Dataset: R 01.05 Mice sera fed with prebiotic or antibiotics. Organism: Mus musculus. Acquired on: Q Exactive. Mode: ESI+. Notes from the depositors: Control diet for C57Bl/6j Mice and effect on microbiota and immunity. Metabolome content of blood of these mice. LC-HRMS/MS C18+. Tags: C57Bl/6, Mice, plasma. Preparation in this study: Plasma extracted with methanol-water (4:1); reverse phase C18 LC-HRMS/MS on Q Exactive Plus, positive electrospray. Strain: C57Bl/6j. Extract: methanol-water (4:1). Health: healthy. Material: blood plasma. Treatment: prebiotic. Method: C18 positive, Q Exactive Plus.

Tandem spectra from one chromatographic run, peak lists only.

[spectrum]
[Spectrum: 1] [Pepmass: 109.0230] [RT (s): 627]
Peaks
65.9255 | 374
67.0550 | 692
68.0502 | 434
71.9410 | 348
72.9380 | 828
87.0047 | 999
90.9485 | 549

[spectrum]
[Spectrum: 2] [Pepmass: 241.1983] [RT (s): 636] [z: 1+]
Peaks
55.0550 | 34
57.0707 | 37
75.0269 | 386
88.0764 | 38
93.0373 | 999
95.0860 | 33
115.0579 | 59
116.0530 | 189
200.2015 | 226
241.1988 | 263

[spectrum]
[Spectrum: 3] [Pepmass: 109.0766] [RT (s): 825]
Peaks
68.0504 | 47
71.9410 | 27
72.9379 | 60
87.0047 | 31
97.0015 | 27
109.0766 | 999

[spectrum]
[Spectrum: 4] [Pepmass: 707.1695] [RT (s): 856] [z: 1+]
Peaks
54.0736 | 39
67.0984 | 43
86.0971 | 74
91.0582 | 80
125.0014 | 54
137.8698 | 43
152.8277 | 39
184.0739 | 161
234.1669 | 48
255.2074 | 40
399.9902 | 46
422.9858 | 45
550.3052 | 44
707.1704 | 999

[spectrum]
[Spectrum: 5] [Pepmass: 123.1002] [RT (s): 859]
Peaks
52.9478 | 7
76.0811 | 7
81.0706 | 8
83.0611 | 22
123.1004 | 999

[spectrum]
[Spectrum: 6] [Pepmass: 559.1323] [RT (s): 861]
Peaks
50.0571 | 26
59.9447 | 22
69.0603 | 20
81.0707 | 31
414.0522 | 25
465.9211 | 32
559.1324 | 999

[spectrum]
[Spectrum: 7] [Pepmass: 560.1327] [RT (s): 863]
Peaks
67.0408 | 13
67.0551 | 15
69.9956 | 13
111.1156 | 13
560.1332 | 999

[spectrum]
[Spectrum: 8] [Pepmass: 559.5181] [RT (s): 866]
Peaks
125.1588 | 16
159.8541 | 18
248.1837 | 17
514.3472 | 19
559.5186 | 999

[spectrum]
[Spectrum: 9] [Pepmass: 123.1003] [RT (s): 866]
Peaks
82.0535 | 17
82.0660 | 9
83.0611 | 20
123.1004 | 999

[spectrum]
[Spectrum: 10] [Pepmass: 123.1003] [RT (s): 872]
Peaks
81.0707 | 8
82.0660 | 8
83.0612 | 24
123.1004 | 999

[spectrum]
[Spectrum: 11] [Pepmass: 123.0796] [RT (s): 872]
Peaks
83.0613 | 999
110.1163 | 270

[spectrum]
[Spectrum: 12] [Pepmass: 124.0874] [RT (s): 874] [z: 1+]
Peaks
63.0764 | 47
66.4889 | 56
75.4785 | 46
84.0126 | 51
91.5558 | 49
92.3275 | 53
96.7171 | 121
96.7237 | 169
104.5269 | 59
111.1733 | 58
124.0875 | 999

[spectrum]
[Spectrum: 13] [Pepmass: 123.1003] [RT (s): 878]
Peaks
80.0581 | 9
82.0533 | 10
82.0660 | 7
83.0612 | 16
108.0687 | 6
112.0393 | 7
123.1004 | 999

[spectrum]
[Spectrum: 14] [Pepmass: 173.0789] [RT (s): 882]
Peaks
58.0662 | 95
86.0974 | 123
90.9774 | 136
100.1123 | 67
102.0554 | 74
132.0811 | 204
145.0979 | 156
173.0789 | 999

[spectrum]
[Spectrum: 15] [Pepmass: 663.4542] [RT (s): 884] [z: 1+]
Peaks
57.0709 | 999
91.0550 | 55
147.1173 | 56
251.0470 | 127
327.0788 | 802
383.1408 | 280
439.2034 | 520
495.2668 | 624
607.3970 | 79
663.4548 | 846

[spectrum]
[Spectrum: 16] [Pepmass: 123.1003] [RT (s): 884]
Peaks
59.0520 | 5
80.9512 | 7
82.0534 | 9
83.0612 | 19
123.1005 | 999

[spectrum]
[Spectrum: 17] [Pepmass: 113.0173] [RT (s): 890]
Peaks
58.0660 | 999
71.8880 | 417
79.8736 | 380
83.0612 | 643
84.0811 | 386

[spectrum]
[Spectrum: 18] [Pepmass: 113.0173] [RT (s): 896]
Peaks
50.0255 | 249
54.0061 | 275
58.0661 | 999
83.0610 | 546

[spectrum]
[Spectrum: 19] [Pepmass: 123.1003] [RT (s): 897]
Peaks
80.0588 | 12
82.0534 | 12
82.0660 | 12
83.0613 | 17
105.9110 | 8
123.1005 | 999

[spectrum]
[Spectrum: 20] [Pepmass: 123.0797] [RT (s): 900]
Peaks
76.0916 | 419
82.0534 | 999
83.0612 | 506

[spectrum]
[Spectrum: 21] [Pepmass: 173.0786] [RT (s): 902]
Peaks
58.0660 | 133
86.0971 | 93
90.9773 | 196
102.0552 | 87
118.0655 | 87
132.0806 | 165
133.9451 | 69
145.0975 | 175
164.9192 | 65
173.0785 | 999

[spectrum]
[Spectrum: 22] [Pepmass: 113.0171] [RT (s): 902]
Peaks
54.0346 | 180
58.0659 | 107
83.0611 | 999
108.9705 | 60

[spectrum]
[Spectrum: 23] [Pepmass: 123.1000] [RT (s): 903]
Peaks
78.1072 | 5
82.0533 | 20
82.0658 | 6
83.0611 | 21
103.0596 | 5
123.1002 | 999

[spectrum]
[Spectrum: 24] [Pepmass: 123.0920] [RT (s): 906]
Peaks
68.0523 | 31
82.0532 | 109
82.0658 | 31
83.0610 | 106
123.0920 | 999

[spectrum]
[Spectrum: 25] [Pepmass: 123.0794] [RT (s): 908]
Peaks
81.0702 | 255
82.0530 | 999
82.0657 | 376
82.0741 | 255
83.0610 | 875
108.0765 | 299

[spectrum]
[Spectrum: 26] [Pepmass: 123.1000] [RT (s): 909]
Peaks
82.0533 | 28
82.0658 | 10
83.0610 | 15
120.1572 | 5
123.1001 | 999

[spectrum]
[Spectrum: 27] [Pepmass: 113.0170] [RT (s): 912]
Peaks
51.9011 | 274
58.0660 | 999
80.9427 | 300
83.0610 | 759

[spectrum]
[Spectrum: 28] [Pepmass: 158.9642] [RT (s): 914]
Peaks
58.0659 | 68
72.0451 | 68
72.0815 | 39
90.9772 | 999

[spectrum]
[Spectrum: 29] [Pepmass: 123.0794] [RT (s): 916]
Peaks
82.0533 | 910
83.0611 | 999

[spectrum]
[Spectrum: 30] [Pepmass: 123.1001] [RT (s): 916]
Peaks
82.0532 | 96
82.0741 | 6
83.0611 | 19
123.1002 | 999

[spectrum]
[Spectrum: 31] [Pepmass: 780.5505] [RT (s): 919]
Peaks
55.0550 | 96
56.0503 | 65
57.0708 | 313
65.0394 | 36
67.0550 | 409
69.0707 | 163
71.0738 | 207
71.0862 | 189
79.0550 | 83
81.0388 | 31
81.0705 | 335
83.0862 | 124
85.1019 | 112
86.0971 | 837
93.0704 | 54
95.0861 | 255
97.1017 | 46
105.0703 | 31
107.0858 | 39
109.1021 | 89
121.1018 | 33
123.1174 | 49
146.9818 | 999
181.0697 | 33
184.0735 | 151
192.8160 | 36
597.4904 | 47
780.5500 | 527

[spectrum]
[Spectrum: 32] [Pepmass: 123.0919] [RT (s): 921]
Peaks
82.0531 | 69
82.0657 | 32
82.0739 | 28
83.0609 | 65
123.0920 | 999

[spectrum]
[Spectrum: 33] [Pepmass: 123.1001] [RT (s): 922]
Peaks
80.0581 | 6
82.0656 | 8
83.0612 | 12
123.1001 | 999

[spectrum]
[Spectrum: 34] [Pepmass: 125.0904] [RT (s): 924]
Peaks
50.0168 | 42
96.0313 | 39
101.8966 | 40
125.0908 | 999

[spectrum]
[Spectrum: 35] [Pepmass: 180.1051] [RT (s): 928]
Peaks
57.9355 | 33
60.0816 | 365
96.9957 | 376
115.0062 | 23
116.9723 | 122
120.0114 | 75
134.1328 | 14
138.0905 | 16
139.9876 | 74
159.9694 | 13
180.1050 | 999

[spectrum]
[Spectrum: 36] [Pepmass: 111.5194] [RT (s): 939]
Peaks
55.0423 | 263
55.0550 | 270
57.9356 | 999
83.0861 | 323
88.0048 | 619
89.0024 | 368
97.0098 | 447
102.9565 | 263

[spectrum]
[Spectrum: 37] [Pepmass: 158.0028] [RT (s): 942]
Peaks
55.9352 | 306
72.9380 | 64
76.9337 | 39
78.9976 | 197
97.0081 | 641
106.9923 | 542
112.1124 | 34
115.9641 | 32
117.9598 | 56
120.0238 | 89
125.0027 | 999
128.9509 | 77
130.0081 | 141
135.9455 | 31
146.9609 | 35
148.0184 | 184
158.0035 | 31

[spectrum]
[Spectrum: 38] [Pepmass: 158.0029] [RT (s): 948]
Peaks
55.9353 | 479
72.9378 | 83
76.9339 | 33
78.9977 | 196
88.9686 | 32
90.9484 | 32
97.0081 | 605
106.9924 | 469
112.1125 | 38
117.9598 | 38
120.0238 | 62
125.0027 | 999
128.9510 | 150
130.0085 | 88
135.9454 | 79
146.9611 | 84
148.0182 | 105
153.9557 | 38

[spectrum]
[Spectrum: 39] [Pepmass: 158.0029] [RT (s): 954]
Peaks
55.9352 | 738
72.9380 | 102
76.9336 | 32
78.9977 | 190
88.9690 | 46
90.9481 | 71
97.0081 | 659
106.9924 | 500
107.9509 | 35
117.9599 | 44
120.0241 | 54
125.0027 | 999
125.9614 | 62
128.9509 | 173
130.0080 | 69
135.9455 | 104
146.9611 | 113
148.0185 | 92
153.9559 | 88

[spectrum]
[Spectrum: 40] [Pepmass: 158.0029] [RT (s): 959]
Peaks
55.9353 | 778
71.9299 | 38
72.9379 | 127
78.9977 | 170
88.9691 | 53
90.9484 | 68
97.0082 | 604
106.9924 | 479
107.9507 | 46
117.9598 | 42
120.0238 | 38
125.0028 | 999
125.9611 | 38
128.9510 | 190
130.0084 | 42
135.9456 | 95
141.0181 | 34
146.9613 | 121
148.0185 | 66
153.9561 | 64
